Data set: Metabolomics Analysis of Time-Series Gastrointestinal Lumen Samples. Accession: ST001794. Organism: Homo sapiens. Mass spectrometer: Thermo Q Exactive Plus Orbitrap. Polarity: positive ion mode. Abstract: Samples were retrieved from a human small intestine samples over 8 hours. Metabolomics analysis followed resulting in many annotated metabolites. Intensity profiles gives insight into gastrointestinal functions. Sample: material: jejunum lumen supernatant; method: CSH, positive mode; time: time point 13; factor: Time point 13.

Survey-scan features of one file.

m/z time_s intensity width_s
525.3810 29 2.7e5 1
288.2183 29 2.5e5 2
556.3868 29 2.5e5 3
293.1873 29 2.4e5 3
485.2937 29 2.2e5 1
537.3446 29 2.1e5 3
197.1179 29 2.1e5 1
541.3758 29 2.0e5 2
237.1494 29 2.0e5 3
743.2951 29 1.9e5 1
304.1768 29 1.7e5 5
550.3431 29 1.7e5 2
553.3387 29 1.7e5 2
133.1017 29 1.2e5 2
149.0604 29 8.5e5 2
382.2455 29 8.3e5 2
545.3110 29 4.9e5 1
365.1511 29 4.7e5 2
584.4182 29 4.0e5 2
544.2702 29 3.6e5 2
379.2972 29 3.5e5 2
333.1460 29 3.3e5 4
471.3492 29 3.3e5 3
125.0739 29 3.1e5 2
568.4240 29 2.7e5 3
400.2709 29 2.7e5 2
123.0809 29 2.5e5 8
346.2239 29 2.5e5 4
600.4134 29 2.3e5 2
453.3383 29 2.2e5 3
511.2882 29 2.2e5 4
318.2290 29 2.2e5 4
413.3032 29 2.1e5 7
247.1186 29 2.0e5 4
554.3713 29 1.9e5 2
369.2651 29 1.9e5 1
272.1507 29 1.9e5 4
269.1761 29 1.7e5 3
570.3663 29 1.6e5 3
573.3601 29 1.5e5 2
229.1445 29 6.1e5 3
347.1615 29 5.2e5 2
503.3038 29 3.9e5 2
320.2080 29 3.1e5 2
158.1910 29 2.7e5 1
311.1480 29 2.5e5 2
211.0965 29 2.5e5 5
605.3363 29 2.1e5 1
570.4391 29 2.0e5 4
346.2604 29 1.9e5 2
209.1546 29 1.7e5 3
716.4371 29 1.7e5 2
392.2893 29 1.5e5 4
300.1819 29 1.5e5 4
344.2444 29 1.3e5 2
558.3484 30 7.9e5 2
540.3380 30 7.6e5 2
522.3266 30 7.1e5 2
224.1866 30 6.1e5 2
338.2338 30 6.0e5 2
504.3164 30 4.9e5 2
266.1738 30 4.8e5 2
495.3813 30 4.5e5 2
514.3223 30 2.7e5 2
398.2919 30 2.2e5 4
362.2192 30 2.0e5 4
227.1651 30 2.0e5 3
631.3993 30 1.9e5 3
225.1492 30 1.5e5 3
397.3080 30 6.6e5 4
174.1858 30 3.4e5 2
334.1873 30 3.3e5 3
915.6339 30 2.4e5 3
331.1303 30 1.7e5 4
214.1808 31 8.7e5 3
969.5818 31 8.7e5 2
315.1352 31 8.3e5 3
337.2538 31 5.6e5 2
399.3237 31 5.1e5 4
214.0354 31 4.6e5 4
497.3606 31 4.0e5 2
504.2669 31 3.9e5 2
195.1388 31 3.3e5 3
553.4237 31 3.2e5 2
567.4395 31 3.1e5 2
524.3707 31 2.6e5 2
125.9867 31 2.3e5 9
375.2657 31 2.3e5 2
353.2313 31 5.5e5 2
458.3500 31 5.3e5 2
842.5928 31 5.0e5 1
273.1245 31 4.8e5 2
277.1381 31 4.0e5 2
295.2280 31 3.7e5 2
213.1495 31 2.3e5 2
376.3074 32 5.8e5 2
510.2822 32 5.0e5 2
144.9828 32 3.3e5 9
255.1139 32 2.6e5 2
350.2187 32 2.3e5 2
